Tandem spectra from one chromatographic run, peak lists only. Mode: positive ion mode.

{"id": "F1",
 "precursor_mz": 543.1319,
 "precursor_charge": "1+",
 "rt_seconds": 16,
 "moz": [50.9077,62.9825,63.9731,158.9644,200.9745,381.0803,478.0878,485.3020,486.3075,543.1328],
 "abundance": [0.6,1.0,0.8,4.8,12.4,8.1,1.0,14.1,4.1,100.0]}

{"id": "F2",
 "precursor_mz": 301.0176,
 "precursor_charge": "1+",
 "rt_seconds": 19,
 "moz": [104.1071,155.0188,173.0295,180.9748,198.9857,199.9868,210.9856,216.9964,221.0509,228.9967,240.9968,258.9983],
 "abundance": [3.1,3.3,4.2,12.5,100.0,7.5,8.5,19.0,4.3,17.8,6.8,3.2]}

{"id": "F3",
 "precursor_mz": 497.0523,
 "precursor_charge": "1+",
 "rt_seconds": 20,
 "moz": [154.9418,158.9970,170.9968,172.9524,177.0076,196.9528,214.9637,226.9638,232.9731,238.9531,244.9729,256.9717,274.9752,316.9879,334.9959],
 "abundance": [5.5,7.1,5.8,5.3,6.2,16.0,51.7,12.4,5.6,4.7,14.9,8.6,9.6,100.0,76.3]}

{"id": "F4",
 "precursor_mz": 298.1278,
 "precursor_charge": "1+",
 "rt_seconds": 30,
 "moz": [70.0655,72.0811,83.0494,85.0286,87.0442,91.0543,101.0600,120.0809,131.0578,132.0812,144.0809,156.0806,162.0924,166.0863,173.0130,178.0863,179.0816,180.0292,191.0231,197.0935,198.0933,234.1125,252.1244,262.1076,280.1183,280.1538,281.1501,298.1308],
 "abundance": [23.4,17.3,9.3,9.7,16.0,10.8,27.7,76.6,20.8,31.5,10.5,10.5,16.3,28.9,10.0,24.2,17.8,22.7,18.7,13.6,10.9,100.0,24.3,77.0,97.3,19.3,10.0,88.4]}

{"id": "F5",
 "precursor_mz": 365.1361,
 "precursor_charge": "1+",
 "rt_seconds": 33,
 "moz": [70.0654,101.0599,111.0518,123.0446,126.0919,184.0741,250.2477,261.7537,268.8174,281.1491,365.1397],
 "abundance": [5.8,4.5,3.6,6.0,5.0,8.0,4.9,4.3,3.7,8.8,100.0]}

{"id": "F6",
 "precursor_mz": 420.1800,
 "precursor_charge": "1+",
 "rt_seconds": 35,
 "moz": [54.0459,80.8887,86.0965,217.1054,217.9627,259.1154,300.1430,330.1520,338.1281,413.1461,420.1827],
 "abundance": [3.5,4.1,5.6,19.9,4.7,6.7,10.8,8.8,5.5,5.1,100.0]}

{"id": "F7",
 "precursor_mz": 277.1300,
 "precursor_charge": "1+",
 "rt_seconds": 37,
 "moz": [231.0769,232.0800,259.1154,260.1196],
 "abundance": [65.6,5.1,100.0,5.6]}

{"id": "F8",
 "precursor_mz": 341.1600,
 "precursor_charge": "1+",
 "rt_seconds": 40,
 "moz": [82.0282,84.0808,85.0284,87.0036,101.0599,128.9120,157.0507,178.1229,187.0283,211.1075,241.1189,323.1463],
 "abundance": [54.6,67.3,92.5,63.4,76.7,72.1,60.6,87.1,95.3,100.0,87.0,92.0]}

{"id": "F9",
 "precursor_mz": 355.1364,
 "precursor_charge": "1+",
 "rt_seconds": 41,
 "moz": [54.0240,66.9468,70.0656,97.0649,113.8743,175.9506,178.0726,187.0278,205.9643,215.0593,224.0774,294.0440,355.1370],
 "abundance": [3.9,4.4,7.7,6.6,5.1,5.3,6.3,9.7,6.2,6.8,10.4,5.9,100.0]}

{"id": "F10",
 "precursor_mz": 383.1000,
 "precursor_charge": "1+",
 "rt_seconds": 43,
 "moz": [185.0426,221.0428,278.7428,354.6776,383.0955],
 "abundance": [23.9,6.9,4.7,4.2,100.0]}

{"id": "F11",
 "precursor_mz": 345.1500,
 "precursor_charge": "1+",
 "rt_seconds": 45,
 "moz": [123.0435,137.0600,181.0517,193.0493,207.0326,231.0544,272.7267,345.1529],
 "abundance": [4.5,27.0,3.9,5.3,8.3,4.9,4.2,100.0]}

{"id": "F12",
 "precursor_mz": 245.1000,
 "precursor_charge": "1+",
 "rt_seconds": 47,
 "moz": [56.9653,84.9599,97.8603,110.9597,111.0442,115.0071,159.0329,173.0491,189.0570,189.1124,199.0643,217.0752,218.0797,227.0235,227.0580,235.0862,245.0999],
 "abundance": [4.1,4.7,2.4,3.8,3.2,3.1,4.0,4.3,2.4,2.8,59.0,76.8,3.4,10.5,18.3,9.5,100.0]}

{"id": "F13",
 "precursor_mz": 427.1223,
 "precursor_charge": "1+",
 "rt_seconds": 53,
 "moz": [265.1025,297.0328,313.0670,361.0748,405.2068,409.3538,427.1192],
 "abundance": [2.7,3.4,3.3,3.2,2.7,2.9,100.0]}

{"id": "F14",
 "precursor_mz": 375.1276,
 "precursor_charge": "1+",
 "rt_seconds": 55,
 "moz": [66.8955,94.0762,123.0440,167.0698,199.0647,217.0740,241.0749,259.0856,283.0945,296.1266,299.0916,311.0883,313.1266,315.0829,329.1006,375.1251],
 "abundance": [4.6,4.7,7.1,5.4,25.4,37.9,11.1,60.6,6.7,5.7,25.6,18.7,15.6,6.6,55.6,100.0]}

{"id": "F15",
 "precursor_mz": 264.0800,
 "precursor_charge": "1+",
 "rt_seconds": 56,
 "moz": [64.9125,70.0654,105.0338,123.0437,217.0748,246.0765,246.1494],
 "abundance": [19.3,42.2,32.3,35.2,30.6,100.0,42.2]}

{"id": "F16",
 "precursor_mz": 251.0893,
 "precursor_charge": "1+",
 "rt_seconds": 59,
 "moz": [58.9730,100.0777,101.0598,109.0647,125.0602,125.0956,137.0463,162.0917,251.0894],
 "abundance": [1.8,2.0,2.8,3.1,3.1,2.5,2.7,3.9,100.0]}

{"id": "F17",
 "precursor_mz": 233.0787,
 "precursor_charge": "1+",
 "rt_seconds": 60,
 "moz": [55.0547,56.9653,59.9222,74.0601,81.0704,95.0860,121.0644,130.0654,133.0762,145.0648,145.1010,205.0483,205.0874,208.9549,215.0586,215.0890,233.0791],
 "abundance": [2.7,3.5,3.7,3.0,3.5,3.9,3.8,3.4,4.2,3.5,4.7,3.2,4.1,4.5,3.7,3.6,100.0]}

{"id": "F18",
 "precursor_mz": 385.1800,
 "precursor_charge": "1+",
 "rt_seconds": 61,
 "moz": [104.1071,184.0742,234.8245,335.1249,385.1852],
 "abundance": [32.9,26.6,5.6,5.3,100.0]}

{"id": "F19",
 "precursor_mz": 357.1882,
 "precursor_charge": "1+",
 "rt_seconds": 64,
 "moz": [59.0465,86.0404,103.9913,123.0443,339.1431,357.1897],
 "abundance": [4.9,6.3,5.3,10.0,8.0,100.0]}

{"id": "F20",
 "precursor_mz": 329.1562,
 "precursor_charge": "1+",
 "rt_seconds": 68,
 "moz": [110.8733,118.1326,150.0910,171.0401,177.0179,283.2848,297.1314,311.1459,329.1569],
 "abundance": [6.5,5.9,7.4,7.0,8.8,6.1,6.7,7.8,100.0]}

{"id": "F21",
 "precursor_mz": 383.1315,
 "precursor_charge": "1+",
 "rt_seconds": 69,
 "moz": [89.0062,104.9743,110.0706,127.0371,137.0581,185.0468,221.0789,229.0386,245.0113,247.0503,256.0612,262.0603,326.3073,341.3156,383.1306],
 "abundance": [4.0,4.7,4.4,6.0,4.3,5.5,20.1,79.2,6.9,23.9,5.9,19.2,6.1,5.1,100.0]}

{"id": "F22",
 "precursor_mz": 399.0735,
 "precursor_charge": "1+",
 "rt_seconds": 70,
 "moz": [70.0654,72.8871,104.0636,227.0013,229.0391,245.0111,357.8927,399.0720],
 "abundance": [3.7,3.6,4.2,7.0,5.6,100.0,4.0,37.3]}

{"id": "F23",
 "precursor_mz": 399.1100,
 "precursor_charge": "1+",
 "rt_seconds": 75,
 "moz": [123.0434,173.2221,208.7758,227.0000,229.0388,245.0110,246.0134,263.0226],
 "abundance": [3.7,3.4,3.2,4.3,4.5,100.0,5.6,6.8]}

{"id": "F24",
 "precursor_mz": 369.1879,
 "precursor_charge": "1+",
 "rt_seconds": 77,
 "moz": [66.9699,99.0441,112.8731,185.0489,203.0595,229.0384,246.8655,247.0487,295.9274,369.1900],
 "abundance": [4.7,5.0,6.1,7.4,7.0,100.0,6.7,13.5,5.4,88.8]}

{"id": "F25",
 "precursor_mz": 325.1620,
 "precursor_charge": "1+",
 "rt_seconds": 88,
 "moz": [70.0657,87.0437,109.0656,119.9261,181.0500,307.1169,307.1492,325.1629],
 "abundance": [2.0,1.3,1.4,1.3,1.9,3.8,4.8,100.0]}

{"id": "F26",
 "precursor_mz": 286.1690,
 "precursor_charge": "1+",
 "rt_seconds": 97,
 "moz": [89.0598,90.0630,124.1056,152.8423,178.9934,188.9413,218.8245,226.9637,239.0592,244.9740,245.9792,257.0689,258.0725,267.1569,268.1581,286.1703],
 "abundance": [30.1,6.0,4.2,4.7,4.4,4.8,4.6,6.6,22.0,30.7,4.7,16.5,4.8,36.5,8.5,100.0]}

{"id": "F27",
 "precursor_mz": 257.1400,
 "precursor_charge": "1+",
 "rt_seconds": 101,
 "moz": [53.0542,84.0806,88.9380,98.0965,99.9138,140.0682,169.0505,183.0994,238.1100,239.0587,239.1265,246.0865,257.1362],
 "abundance": [1.2,1.4,1.7,1.9,1.7,6.3,2.4,30.3,2.4,2.9,3.3,2.2,100.0]}

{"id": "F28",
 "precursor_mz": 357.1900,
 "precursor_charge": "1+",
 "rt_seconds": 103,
 "moz": [71.9637,76.0836,110.9431,357.1893],
 "abundance": [2.6,2.6,2.9,100.0]}

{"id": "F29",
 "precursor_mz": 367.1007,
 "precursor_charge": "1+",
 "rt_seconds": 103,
 "moz": [50.9741,58.9267,73.8984,105.0969,147.0606,185.0423,205.0476,321.1244,345.4244,367.0991],
 "abundance": [3.0,2.8,2.9,3.7,3.1,30.1,39.7,8.1,3.5,100.0]}

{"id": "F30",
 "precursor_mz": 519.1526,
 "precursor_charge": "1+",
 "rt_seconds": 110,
 "moz": [134.0430,137.0592,199.0279,217.0388,235.0488,318.6750,437.1520],
 "abundance": [3.1,5.3,22.3,100.0,32.0,3.2,3.1]}

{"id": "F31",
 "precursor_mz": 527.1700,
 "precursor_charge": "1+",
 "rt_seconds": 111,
 "moz": [137.0603,232.0715,243.0172,272.1036,288.0256,311.8123,317.0854,376.3813,527.1746],
 "abundance": [9.5,28.3,8.0,27.0,7.3,7.5,31.2,7.7,100.0]}

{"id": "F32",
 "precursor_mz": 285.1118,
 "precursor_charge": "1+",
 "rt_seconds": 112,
 "moz": [161.0599,165.0702,193.0652,210.0674,221.0602,225.0913,226.0942,238.0628,253.0861,254.0902,267.1562,270.0889,285.1104],
 "abundance": [22.5,3.7,6.3,3.6,18.8,49.9,3.3,4.1,100.0,11.3,8.9,4.7,51.4]}

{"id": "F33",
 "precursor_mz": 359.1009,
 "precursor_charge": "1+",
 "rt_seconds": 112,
 "moz": [199.0278,217.0387,218.0428,233.0114,235.0491,359.1016],
 "abundance": [25.4,100.0,3.2,4.1,35.7,19.5]}

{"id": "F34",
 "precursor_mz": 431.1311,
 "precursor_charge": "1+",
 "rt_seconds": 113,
 "moz": [54.9715,61.0196,86.0964,151.0392,199.0289,217.0394,235.0497,253.0752,254.8586,271.0871,289.0976,401.1235,431.1306],
 "abundance": [4.9,5.5,6.1,24.1,8.5,14.5,8.6,9.4,7.3,14.5,14.6,25.2,100.0]}

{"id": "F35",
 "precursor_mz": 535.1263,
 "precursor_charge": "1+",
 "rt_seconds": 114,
 "moz": [73.0402,137.0599,203.0532,233.0112,289.0711],
 "abundance": [6.7,100.0,36.2,42.3,8.7]}

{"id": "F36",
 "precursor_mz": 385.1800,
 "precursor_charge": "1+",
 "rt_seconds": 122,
 "moz": [70.0653,73.9121,83.9755,98.9755,110.9756,123.0438,128.9864,134.9963,215.0321,219.0179,222.1801,233.0423,237.0285,241.0373,243.0540,283.0493,287.0466,337.1645,367.1713,367.2119,385.1830],
 "abundance": [3.2,2.5,2.6,3.5,3.3,3.8,5.4,3.6,6.1,15.1,2.9,5.6,13.7,2.9,4.7,3.9,4.0,3.2,3.8,5.0,100.0]}

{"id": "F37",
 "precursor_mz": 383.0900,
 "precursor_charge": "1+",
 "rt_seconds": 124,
 "moz": [153.0550,181.0488,185.0802,203.0745,343.7896,365.1560,383.0932],
 "abundance": [5.8,7.1,6.6,4.9,5.7,8.0,100.0]}

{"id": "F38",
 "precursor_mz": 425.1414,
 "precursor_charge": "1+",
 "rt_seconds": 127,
 "moz": [50.9981,102.0916,105.8818,137.0730,188.7747,197.0841,199.0648,239.0209,239.0575,241.0161,243.0539,247.0484,381.3344],
 "abundance": [13.4,18.6,18.3,19.6,18.1,17.3,25.3,18.4,22.4,62.2,100.0,21.1,18.2]}

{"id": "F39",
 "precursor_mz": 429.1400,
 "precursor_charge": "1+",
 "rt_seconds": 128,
 "moz": [70.0655,86.0963,123.0437,183.0335,199.0639,201.0432,217.0749,219.0547,225.0439,234.1232,241.0154,243.0539,259.0252,261.0645,262.0683,285.0417,369.1235,429.1374],
 "abundance": [3.2,4.3,3.8,3.3,14.2,26.0,12.9,13.6,12.0,3.0,3.7,100.0,5.3,55.0,3.5,16.5,22.5,20.1]}

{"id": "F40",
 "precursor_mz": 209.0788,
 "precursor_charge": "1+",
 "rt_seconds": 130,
 "moz": [136.0519,151.0754,163.0389,166.0625,178.0625,179.0339,179.0667,181.0859,190.1226,194.0574,209.0794],
 "abundance": [4.8,8.0,6.7,33.5,91.8,10.9,6.3,26.2,3.4,40.6,100.0]}

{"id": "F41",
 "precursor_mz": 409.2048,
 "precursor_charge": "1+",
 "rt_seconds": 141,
 "moz": [278.1610,391.1942,392.1989,409.2060],
 "abundance": [19.9,85.3,7.1,100.0]}

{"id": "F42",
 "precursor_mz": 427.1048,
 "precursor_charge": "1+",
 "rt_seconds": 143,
 "moz": [150.0773,197.0263,199.0053,223.0062,241.0159,242.0187,243.0544,259.0264,260.0294,277.0359,295.1149,427.1057],
 "abundance": [7.0,3.3,6.5,3.7,94.0,5.0,3.4,100.0,6.0,8.2,3.4,47.7]}

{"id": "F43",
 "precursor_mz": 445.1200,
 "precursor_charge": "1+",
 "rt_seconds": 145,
 "moz": [70.0656,86.0967,123.0442,184.0732,231.0089,231.0317,231.0537,241.0171,259.0257,277.0378,283.1653],
 "abundance": [3.4,8.9,5.0,3.9,3.6,100.0,3.5,8.6,20.3,23.8,5.3]}

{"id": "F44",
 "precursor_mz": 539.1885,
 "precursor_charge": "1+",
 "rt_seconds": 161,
 "moz": [175.0368,232.0705,329.0836,539.1870],
 "abundance": [66.0,4.2,3.9,100.0]}

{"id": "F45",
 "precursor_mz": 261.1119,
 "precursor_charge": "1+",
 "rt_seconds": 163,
 "moz": [81.0700,93.0698,95.0853,105.0698,119.0853,133.1008,139.0390,150.9919,151.0391,159.0801,160.9754,163.0388,163.0746,163.1114,165.0548,173.0957,175.0633,175.1115,177.0538,178.9862,201.0910,205.0724,215.1069,219.1006,233.1171,243.1015,243.1375,261.1107],
 "abundance": [10.4,5.7,6.0,7.0,5.8,8.0,15.1,14.1,80.6,5.6,9.4,6.7,6.1,5.7,5.7,7.3,6.3,7.7,6.2,15.1,10.2,11.6,8.9,6.5,18.2,46.6,7.4,100.0]}

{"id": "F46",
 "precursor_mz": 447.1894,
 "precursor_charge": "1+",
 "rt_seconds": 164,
 "moz": [70.0654,123.0443,181.0495,199.0642,213.0436,217.0750,231.0320,231.0537,235.0856,247.0263,249.0644,273.0414,273.1010,291.0525,447.1892],
 "abundance": [3.5,7.8,10.8,9.6,25.0,99.7,15.3,100.0,44.2,3.7,38.2,6.7,23.7,8.3,81.3]}

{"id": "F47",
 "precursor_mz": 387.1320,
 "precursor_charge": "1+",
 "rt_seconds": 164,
 "moz": [167.0705,181.0496,213.0435,231.0542,232.0579,247.0268,249.0647,387.1330],
 "abundance": [4.3,12.7,24.8,100.0,3.8,4.5,35.2,24.6]}

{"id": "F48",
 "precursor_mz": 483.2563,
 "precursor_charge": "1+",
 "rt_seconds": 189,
 "moz": [95.0491,95.0858,105.0703,123.0442,127.0752,137.0241,137.0598,138.0633,151.0391,163.0746,167.0700,168.0745,177.0555,181.0502,183.1009,184.0737,199.0449,227.0397,245.0522,251.1258,266.0907,285.1129,286.1162,309.1691,327.1295,447.3504,465.2513,483.2602],
 "abundance": [2.2,2.2,2.3,7.7,2.2,2.6,48.5,22.3,10.4,2.2,14.2,2.6,3.0,7.0,2.2,2.6,12.3,2.9,7.4,2.6,2.2,2.3,2.6,2.2,2.4,2.3,12.8,100.0]}

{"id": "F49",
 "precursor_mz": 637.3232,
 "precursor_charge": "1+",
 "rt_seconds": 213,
 "moz": [271.1442,343.1656,344.1734,345.1772,469.2573,512.2411,637.3239],
 "abundance": [7.0,34.0,100.0,8.7,6.7,3.2,11.2]}

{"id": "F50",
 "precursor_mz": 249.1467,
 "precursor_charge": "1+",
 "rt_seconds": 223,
 "moz": [81.0700,93.0699,95.0493,95.0856,99.0441,105.0700,107.0857,109.0648,111.0806,119.0856,121.0648,121.1012,123.0804,131.0856,133.1013,135.0805,143.0858,145.1013,147.1168,149.0963,161.0963,163.1119,171.1171,189.0915,189.1276,191.1067,231.1372,249.1471],
 "abundance": [8.2,8.1,5.5,8.4,7.0,7.8,10.1,8.0,6.1,9.4,6.7,6.0,7.1,8.3,7.8,7.1,5.6,9.7,8.1,8.0,6.9,14.0,6.9,5.7,12.7,11.1,11.9,100.0]}

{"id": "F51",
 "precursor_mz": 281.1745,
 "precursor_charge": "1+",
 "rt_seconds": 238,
 "moz": [69.0339,71.0495,81.0700,93.0700,95.0492,95.0856,99.0438,99.0804,107.0855,109.0647,119.0862,121.1013,123.0804,127.1118,131.0856,133.1013,135.0805,137.0964,149.0960,151.1119,155.1068,159.0806,177.0911,195.1018,245.1534,263.1645,263.2115,281.1717],
 "abundance": [13.8,39.8,20.9,14.1,13.5,15.9,14.4,13.2,12.5,23.1,13.2,12.2,13.0,100.0,12.5,14.7,26.6,16.2,15.1,19.6,63.0,24.1,52.4,27.4,39.7,28.2,38.7,52.8]}

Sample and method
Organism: Homo sapiens
MS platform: Q Exactive
Sample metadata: method: C18 RP-UHPLC Q Exactive positive; material: feces; extract: 90% methanol; swab type: S3
Data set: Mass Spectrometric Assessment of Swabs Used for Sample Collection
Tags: Swab, metabolomics, GNPS, feces
